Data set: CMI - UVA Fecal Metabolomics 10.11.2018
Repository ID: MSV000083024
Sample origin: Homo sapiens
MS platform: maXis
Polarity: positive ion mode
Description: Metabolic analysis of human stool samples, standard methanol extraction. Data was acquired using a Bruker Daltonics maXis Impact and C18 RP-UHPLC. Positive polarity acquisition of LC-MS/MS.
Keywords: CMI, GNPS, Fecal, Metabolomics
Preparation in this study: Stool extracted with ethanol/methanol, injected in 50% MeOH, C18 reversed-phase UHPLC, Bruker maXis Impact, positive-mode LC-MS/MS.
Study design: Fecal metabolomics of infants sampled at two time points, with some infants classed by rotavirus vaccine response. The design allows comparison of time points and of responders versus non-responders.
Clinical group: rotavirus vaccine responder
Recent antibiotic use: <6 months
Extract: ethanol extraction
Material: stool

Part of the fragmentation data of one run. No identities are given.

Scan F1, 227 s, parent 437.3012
81.0440:66 81.0717:20 93.0685:20 95.0613:34 105.0708:32 116.8501:15 121.0681:20 123.0545:320 124.0863:24 133.1046:19 135.1195:23 141.0669:92 147.1162:30 149.1315:18 159.1155:21 175.1504:15 199.1494:24 213.1616:34 233.0728:15 233.1404:16 235.1877:21 239.1823:24 254.1993:19 255.2053:16 283.2455:18 349.2856:18 385.3114:198 386.3167:33 396.2222:15 403.3158:30 418.3169:16 419.2877:38 435.2137:46 435.2739:62 435.3246:20 437.3023:999

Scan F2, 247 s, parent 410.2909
81.0637:35 91.0568:23 105.0700:34 107.0868:26 119.0829:22 123.1131:26 133.0625:42 133.1029:77 135.0708:31 145.1078:22 152.1463:21 159.0886:35 159.1181:22 162.1110:21 165.1285:20 167.1501:25 169.0670:20 179.0826:23 189.1648:175 196.1281:24 205.1322:18 231.0913:19 247.0873:32 252.1618:18 257.0983:26 260.1988:24 260.9582:20 274.1835:21 292.1985:22 334.0759:19 358.1124:25 361.2393:19 374.2392:19 385.1228:20 394.3039:18 410.2924:999

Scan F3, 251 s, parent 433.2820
83.0839:14 95.0860:11 97.0996:27 107.0843:14 110.0323:15 119.0348:34 121.1009:22 123.1168:12 135.0822:12 137.0460:999 138.0489:21 144.0977:12 153.0378:11 159.1185:25 165.0922:12 173.0927:11 180.0965:12 183.1174:13 201.1468:11 209.1047:17 211.1061:13 226.1693:12 233.0800:10 254.2031:26 279.2307:17 284.2167:14 299.0490:12 324.1145:14 338.0899:12 355.2572:13 413.3101:25 414.3071:19 415.2730:450 416.2734:102 417.2789:17 433.2798:296

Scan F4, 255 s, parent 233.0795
84.9601:71 95.0831:56 102.0381:61 112.9918:35 119.0435:46 121.1066:91 131.0164:73 134.0993:73 137.0960:52 144.9596:51 149.0131:59 151.1097:57 160.9912:68 169.0533:63 175.1129:56 177.0243:63 178.9994:52 179.0716:137 215.1198:68 217.1941:83 224.1276:149 233.0809:999

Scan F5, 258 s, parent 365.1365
79.0988:36 84.0839:50 86.0631:32 95.0877:71 105.0334:32 109.1014:34 123.1178:83 135.0217:47 137.0912:35 139.1012:49 146.0338:32 151.0733:37 155.1092:63 161.1302:40 165.1293:47 191.1527:47 211.0805:33 213.1066:36 217.0803:34 217.1191:40 233.0717:35 235.1115:58 265.1858:47 278.0595:32 278.1131:59 279.1883:46 303.1154:38 304.0725:50 311.1331:33 320.9717:39 327.2878:55 332.1575:34 345.2900:38 348.2707:32 363.2520:63 365.1398:999

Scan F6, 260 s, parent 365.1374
81.0695:94 85.0243:43 95.0871:85 105.0692:46 106.0661:46 109.0994:46 118.0740:45 123.0817:51 125.0599:54 131.0675:51 137.0947:45 144.0979:45 150.0603:65 153.0520:53 154.0305:42 156.0437:51 173.0777:43 206.1958:63 209.0751:61 211.0944:89 217.1582:85 220.9602:65 226.1247:64 235.0305:47 251.0341:141 251.1284:55 251.9532:60 252.0394:61 253.1857:43 279.1586:43 282.1414:49 301.1800:52 307.1648:45 322.2008:49 363.2344:65 365.1414:999

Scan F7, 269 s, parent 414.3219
81.0698:51 85.0294:83 85.0653:44 86.0970:50 93.0759:71 95.0860:101 98.9909:41 109.1005:101 111.1146:39 119.0864:133 120.0922:41 125.0977:51 125.1359:60 128.0608:39 135.1155:100 136.1117:40 163.1066:69 177.0779:43 184.0802:50 193.1977:56 194.1654:49 207.1169:43 208.1179:43 211.2083:135 226.1376:45 240.1780:51 283.1142:40 326.1126:42 327.0085:41 337.1051:45 355.2479:60 373.3623:53 395.3068:44 412.2788:81 412.3143:125 414.3246:999

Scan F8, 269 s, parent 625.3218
125.0958:170 135.0799:149 149.0937:106 171.1081:93 172.9449:80 189.1149:98 190.9774:113 204.0877:84 217.0781:92 223.0924:141 223.9294:84 227.1275:131 227.9290:84 228.9099:103 228.9727:87 245.9353:80 289.9420:75 307.2218:110 309.9483:105 335.2210:88 339.1909:79 361.1722:79 373.9746:77 393.9623:124 432.1970:80 434.1573:85 456.1945:90 463.3071:88 471.1289:77 475.9878:87 539.9991:115 622.0312:919 622.3469:77 622.4512:142 623.0358:224 625.3257:999

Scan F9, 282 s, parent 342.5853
77.0383:48 81.0337:59 81.0686:16 95.0500:22 105.0334:999 106.0375:80 107.0380:14 128.9614:12 132.9725:31 149.0605:776 150.0639:60 153.9911:27 163.0772:61 170.9955:14 182.9767:16 194.9773:31 196.9543:13 200.9814:14 208.9551:14 211.9819:13 212.9863:52 220.9902:34 230.9907:15 238.9983:63 263.0262:19 265.0174:126 266.0050:16 267.0181:34 268.0257:14 281.0313:23 282.0361:33 283.0278:465 284.0328:54 285.0281:81 286.0288:14 287.0224:33

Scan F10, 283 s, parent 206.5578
77.0406:90 80.0483:34 81.0339:52 93.0013:38 94.9782:38 95.0473:96 105.0335:999 106.0361:72 121.0613:46 132.9742:42 147.9846:117 150.1295:42 160.9911:280 163.9682:39 165.0934:66 165.9927:111 166.9960:50 171.1224:38 179.0022:185 180.0060:85 197.0125:233 198.9701:33 200.9829:33 204.0591:47

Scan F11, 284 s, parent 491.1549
105.0329:242 106.0354:12 149.0600:193 150.0637:12 160.9913:77 179.0020:97 180.0060:10 197.0131:95 198.0175:15 215.0227:64 267.0526:15 285.0661:26 334.0976:999 335.0998:84 336.0952:11 371.0799:18 475.1112:22 476.1073:14

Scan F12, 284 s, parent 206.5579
77.0396:51 79.0557:41 79.8735:31 81.0324:92 83.0833:90 94.9818:87 103.0375:58 105.0335:999 106.0350:170 109.0624:85 111.0540:51 117.0005:26 118.9800:49 127.0937:44 132.0471:60 139.9805:53 145.0992:51 147.0806:46 147.9831:128 150.1281:90 155.1420:60 160.9911:214 165.0035:63 165.0725:46 165.9945:116 170.9799:48 172.0859:44 179.0031:260 195.0508:70 196.9568:70 197.0114:364

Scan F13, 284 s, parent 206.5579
81.0347:29 82.9787:28 84.9617:51 96.0506:30 97.0271:25 105.0340:999 105.0848:26 106.0398:48 132.9569:29 147.1152:26 147.9850:36 159.1152:28 160.9864:15 163.0659:27 165.9966:28 167.0898:35 179.0022:35 179.1576:32 183.0213:32 184.0067:51 195.0458:70 197.0121:231 199.0101:28 204.0594:34

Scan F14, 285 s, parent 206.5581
105.0343:999 139.0356:122 160.9931:76 163.1125:99 174.0490:93 179.0044:265 182.1254:52 183.0164:114 185.0085:84 188.0554:140 190.0806:93 195.0148:125 197.0163:221

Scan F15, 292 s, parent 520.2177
77.0370:36 85.0669:23 86.0967:33 95.0503:29 99.0442:22 105.0328:86 117.0691:22 124.9991:31 149.0605:999 150.0651:80 184.0729:96 188.1126:22 192.1028:25 193.0854:137 194.0878:47 198.1205:23 227.1383:35 237.1515:22 262.9949:22 276.1282:22 293.0988:85 319.1849:25 323.2141:22 329.2012:22 337.1157:56 338.1349:31 355.1723:23 368.6808:24 389.6837:22 395.4873:32 430.1489:23 503.3084:24 507.4981:37 517.3143:58 517.3978:25 518.3167:31

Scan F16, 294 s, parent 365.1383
85.0641:56 87.0442:56 115.0754:73 119.0487:64 127.0786:59 132.1052:76 133.0887:51 135.1189:88 145.1023:103 150.0949:67 151.1012:76 159.0664:59 161.1313:58 177.9969:51 184.0735:53 189.1343:83 224.9844:56 233.0842:50 235.0746:50 243.1001:106 244.0852:64 246.1049:51 248.0484:56 265.2634:51 284.0902:62 284.1674:64 299.1573:76 302.1458:58 307.1597:64 307.1868:50 336.2274:62 341.3479:56 344.1376:51 345.3150:54 361.1373:53 365.1375:999

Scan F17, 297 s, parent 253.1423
81.0696:90 81.9597:66 95.0853:172 105.0683:82 109.1013:167 111.0797:82 111.1127:93 119.0031:58 123.0509:61 135.0798:66 137.0949:80 149.1329:64 158.1315:82 160.9110:72 163.0755:170 188.9765:90 189.0515:56 189.1682:93 191.1791:215 213.0802:61 214.0221:69 219.2118:95 249.0245:103 249.0780:87 250.0721:80 251.1824:95 253.1454:999

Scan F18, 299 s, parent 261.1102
82.0629:150 105.0700:161 119.0836:94 121.0417:150 144.0594:90 146.9944:90 156.1115:67 159.1027:94 163.0753:105 178.1604:123 183.8611:116 185.0002:187 187.0286:157 194.1101:176 201.1832:135 209.0437:105 215.0259:82 217.1623:123 219.0870:131 227.1703:49 229.0387:131 229.0911:165 236.0558:138 242.1104:109 243.1430:120 249.0536:97 261.1082:999

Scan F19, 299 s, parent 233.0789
84.9560:82 87.9683:78 100.0720:85 101.0067:85 101.0244:179 105.0363:42 105.0683:92 114.9998:80 119.0490:78 121.1007:75 123.0800:85 145.0188:61 169.1770:85 172.0577:78 178.1227:40 204.9974:68 209.0643:90 218.0682:90 222.1139:40 225.0598:42 225.1632:73 233.0809:999

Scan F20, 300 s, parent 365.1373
81.0329:26 81.0685:38 97.0314:49 107.0488:30 107.0862:84 108.0697:39 119.0825:31 121.1001:45 144.0838:32 149.1380:61 157.0870:35 158.0599:56 161.0945:74 161.9959:35 168.1062:30 168.9856:27 180.9926:47 181.0883:44 183.1228:37 184.0741:26 195.0475:36 199.0598:47 215.9842:31 223.0679:45 223.1208:60 227.0600:39 249.1412:27 259.0835:69 267.0508:44 285.2450:35 291.0208:34 328.2856:26 329.2445:41 346.2409:27 363.2092:54 365.1357:999

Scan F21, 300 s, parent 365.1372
86.0603:41 105.0320:39 107.0866:60 111.1202:78 112.9303:56 114.0909:47 119.0005:45 121.0633:46 123.0804:98 128.1593:67 131.0017:41 135.1179:46 143.0505:64 145.0974:49 146.1031:54 155.0819:43 163.0689:106 165.1249:46 169.0140:41 179.0862:82 213.1313:41 221.0981:50 232.9735:46 241.1350:87 243.1023:73 252.1658:52 253.0192:46 253.1751:45 275.2442:50 285.0316:50 299.1084:42 300.9238:50 324.1253:74 327.1492:41 363.2085:122 365.1390:999

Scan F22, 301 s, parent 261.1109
97.0645:92 124.0722:156 134.0236:166 141.9539:166 144.0888:177 160.9897:85 167.0299:163 182.0995:110 187.0327:89 199.9597:113 203.1824:188 217.1720:124 221.0503:67 242.1896:85 244.9824:166 247.0620:120 261.1120:999

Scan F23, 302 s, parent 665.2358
87.0454:44 93.0678:41 123.0405:33 130.9988:31 132.0811:30 133.0883:73 144.0755:28 155.1042:52 177.1194:52 181.1267:31 184.0798:26 197.0497:32 219.0836:30 221.1341:39 224.1254:29 235.1006:43 239.1340:26 247.0911:45 254.1388:32 262.1021:28 281.0784:28 335.2067:29 337.0344:34 337.1060:679 338.1069:65 339.1194:32 347.7321:27 351.1220:999 352.1234:108 365.0452:28 397.7162:39 446.3419:31 457.3862:31 479.2399:35 497.2951:32 620.3060:32

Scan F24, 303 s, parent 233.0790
83.0506:85 91.0511:62 97.0671:107 99.0447:77 105.0337:105 106.8484:40 115.9639:95 130.0260:67 134.9761:100 146.9986:75 152.0739:75 160.9869:80 161.1382:82 175.1138:97 177.1554:115 186.1537:62 195.0158:72 201.9707:72 202.0804:40 212.1095:90 217.1892:67 231.0812:35 233.0807:999

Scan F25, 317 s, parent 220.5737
77.0374:96 84.0815:72 93.0022:147 93.0690:92 94.9030:88 95.0833:123 100.9724:88 105.0338:999 121.1056:207 148.0624:139 157.0223:88 160.9896:223 164.9902:123 165.0834:163 177.1339:127 180.0726:88 181.0099:84 182.9714:103 196.9933:115 197.0114:243 208.0250:151 215.0235:462

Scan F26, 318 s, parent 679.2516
87.0396:36 89.0610:57 121.1005:35 123.0793:57 131.0011:28 135.1223:55 149.0585:47 168.1048:30 205.1183:30 209.1196:27 225.0995:36 255.0517:27 255.9758:31 261.1345:32 285.0747:29 289.2177:52 317.1955:37 337.1067:999 338.1094:227 352.1821:30 365.1359:615 365.2255:39 366.1386:161 367.1395:27 369.2432:35 384.1724:32 474.1682:36 475.2294:28 493.2160:31 568.3061:29 602.8535:28 675.3752:27 676.3918:31 676.4542:48 677.4080:44 677.4611:32

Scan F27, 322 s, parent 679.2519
89.0587:16 105.0309:32 149.0591:29 153.0022:14 163.0779:18 164.0795:22 177.1037:14 184.0788:14 199.1333:16 212.1364:25 229.0942:15 239.1197:15 317.1929:15 319.1951:107 320.2003:15 335.2168:34 337.0377:27 337.1053:649 337.2074:203 338.1063:92 338.2096:37 343.2166:19 355.2148:78 365.0701:15 365.1364:999 366.1401:251 367.1458:27 370.1953:24 448.1250:15 497.7424:15 676.3234:22 676.3918:31 676.4515:22 677.2941:16 677.3338:17 677.4087:22

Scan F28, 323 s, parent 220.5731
77.0386:121 83.0820:44 95.0482:27 100.9820:38 105.0338:999 106.0366:142 110.9464:32 116.9397:30 123.1182:37 125.9592:33 134.0977:31 134.9751:37 144.9928:43 145.1242:60 146.0758:33 150.9821:29 152.9889:45 160.9923:107 161.0740:44 161.0964:69 161.9883:38 164.9628:30 167.9746:35 173.8177:28 179.0021:120 181.0857:37 193.0188:38 197.0149:164 202.0165:41 205.1213:40 208.9712:48 209.0656:94 210.9880:42 212.9866:41 215.0238:184 218.0698:32

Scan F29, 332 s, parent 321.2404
95.0411:384 97.0630:428 97.0993:889 110.9732:362 111.1151:395 113.1010:472 125.1315:582 134.0957:527 141.1251:999 145.0175:450 147.0310:395 165.1298:746 165.1652:483 167.0288:373 167.0931:406 175.1510:692 179.1453:692 179.1921:461 182.1622:406 189.1682:626 193.1631:593 208.1346:439 221.2238:417 245.2140:560 263.2452:582 279.1105:373 280.0976:439 281.2454:362 289.2584:461 296.1471:362 305.2507:549 319.0557:406 319.1540:362 319.1854:494 319.2178:461 319.2939:373

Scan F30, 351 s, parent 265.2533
79.0542:77 81.0697:301 83.0486:35 83.0854:288 85.1015:38 93.0697:190 94.0734:27 95.0854:338 97.0652:74 97.1008:273 99.0809:22 107.0854:177 109.1017:195 111.0799:59 111.1170:155 121.1006:234 122.1034:34 123.1166:113 125.0968:24 125.1334:44 135.1163:226 136.1198:24 137.1326:70 139.1136:30 149.1329:189 150.1352:21 151.1490:91 153.1303:28 163.1491:89 165.1630:51 177.1639:73 179.1790:22 191.1815:59 247.2433:621 248.2472:100 265.2547:999

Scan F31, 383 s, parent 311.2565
93.0687:26 98.9623:28 105.0292:32 137.0936:29 147.1143:30 149.0602:136 155.0690:32 156.9457:15 157.0172:37 178.0930:22 184.9868:32 200.8584:39 202.1645:19 213.1842:30 215.0249:32 219.8620:17 220.8705:32 224.9646:12 229.2131:38 249.2479:17 251.0388:43 258.1422:40 269.9736:39 276.8713:22 284.0424:40 300.2007:34 303.1789:21 307.7315:30 308.8859:27 311.2588:999

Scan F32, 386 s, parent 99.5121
78.9999:365 92.9459:69 96.0141:115 97.0096:999

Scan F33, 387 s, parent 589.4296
89.0600:33 91.0676:24 97.0669:27 99.0430:21 102.0666:19 149.0609:21 153.0920:18 166.0958:27 166.9764:19 167.1104:28 168.8649:19 174.1003:22 175.1108:20 179.1835:19 197.0148:18 203.9977:21 207.1553:17 211.9328:18 242.0958:19 246.1521:21 251.0868:27 261.1879:20 267.1611:23 274.1776:23 283.2197:19 299.1453:26 305.1769:18 323.1261:18 338.1025:21 387.1852:20 494.2084:20 496.2104:20 528.7481:25 549.3215:19 572.3165:27 589.4281:999

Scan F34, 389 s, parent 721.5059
89.0593:20 95.0514:20 109.1022:33 125.0963:25 127.1178:30 129.0769:23 129.1009:21 150.1008:44 167.0784:23 175.1485:21 181.1266:29 192.8893:21 201.1695:21 227.0239:25 261.1899:20 271.0475:21 300.1468:25 307.2389:28 322.1631:26 330.1510:21 332.1498:22 337.1050:22 350.2018:23 381.2626:20 408.2198:20 422.1738:20 430.3946:25 535.2798:20 695.2261:30 701.5333:38 705.2816:26 717.4614:23 718.4342:46 718.5574:36 719.5023:37 721.5084:999

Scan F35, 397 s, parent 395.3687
78.9289:163 81.0706:155 85.0995:333 91.0477:141 95.0860:130 107.0870:289 111.1113:130 117.0710:259 120.9607:144 123.1199:248 126.0236:166 128.0610:141 129.0688:229 131.0853:244 133.0971:200 143.0637:144 145.1016:455 147.1142:422 174.1355:192 177.1318:192 185.1355:163 187.1583:159 194.1964:141 198.9453:196 201.1674:152 205.1927:144 211.0082:155 213.1585:137 219.0157:130 255.1750:263 255.2145:270 267.1211:163 311.1861:222 347.2292:192 393.2750:215 395.3644:999

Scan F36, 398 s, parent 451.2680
87.0431:91 93.0703:112 95.0831:178 97.0695:135 111.0039:96 125.0017:145 125.1008:137 127.1518:154 133.0873:159 137.1341:99 143.9699:93 149.1320:104 151.0938:104 153.0669:93 159.1171:99 172.9946:96 175.1130:112 181.1231:115 184.0083:159 189.0916:118 195.1212:99 197.2284:96 203.9268:91 221.1387:91 233.0135:91 235.1616:112 239.1459:126 247.1746:96 317.2432:96 337.1076:145 349.3181:99 367.3104:93 415.3626:118 417.3012:93 436.3656:107 451.2722:999

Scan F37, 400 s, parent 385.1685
81.0711:156 91.0535:209 105.0689:121 115.0521:131 123.0767:143 126.9829:180 127.1175:146 131.0022:230 140.9831:436 142.9961:121 154.9665:156 155.9885:125 161.0945:152 164.9899:137 170.9939:156 189.0083:361 190.0123:165 191.0013:174 193.0455:243 199.0021:131 202.0022:149 205.0149:296 209.0088:184 213.0303:377 225.9820:125 233.0170:196 235.0212:146 236.0451:184 237.0422:249 277.0733:134 287.2038:140 338.1719:125 383.1642:227 383.2724:159 383.3145:999 385.1716:156

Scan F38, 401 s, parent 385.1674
119.0842:107 131.0030:107 132.9980:121 141.0705:161 142.9836:150 152.9854:107 157.0207:124 157.0954:178 165.0202:158 171.0022:119 179.0025:133 180.9816:121 189.0068:121 193.0863:152 196.9825:209 198.0510:107 204.9879:110 208.9997:113 215.0228:172 217.0587:254 218.0547:110 230.0398:130 231.1905:113 234.0724:121 245.0509:135 254.9942:226 255.1140:138 259.0974:110 265.0244:107 275.0618:231 282.3181:127 283.1755:135 326.2337:135 337.8430:141 383.1664:144 383.3144:999

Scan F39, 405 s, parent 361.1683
105.0346:689 111.0466:219 128.9867:319 130.9998:333 137.9795:265 140.9869:543 142.9845:520 149.0076:205 153.9792:201 154.9638:274 155.0017:292 157.0161:338 159.0126:374 163.0760:999 164.0762:201 165.0004:360 165.0189:543 167.0015:205 185.0131:251 186.9877:351 189.0075:766 191.0032:274 191.0395:315 194.9925:297 202.0285:242 203.0219:524 211.0273:237 221.0134:237 223.0258:351 225.0385:342 227.0117:269 230.0362:324 250.0568:201 251.0502:442 277.0641:219 359.3492:269

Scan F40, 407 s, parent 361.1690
81.0331:162 105.0359:565 116.9856:261 120.0880:261 128.0644:158 139.8921:170 140.9859:498 142.9776:150 152.9830:355 153.0225:344 158.9931:190 163.0754:999 164.0805:296 167.0068:332 170.9497:178 171.1140:158 176.9836:217 184.9890:237 191.0007:351 194.9860:154 197.0530:154 203.0229:162 204.9847:217 205.0346:158 207.0679:249 207.1506:150 210.9861:158 211.0682:194 223.0201:182 225.0322:225 237.0411:170 239.0401:213 249.0399:336 267.0689:257 293.1185:166 319.1601:154
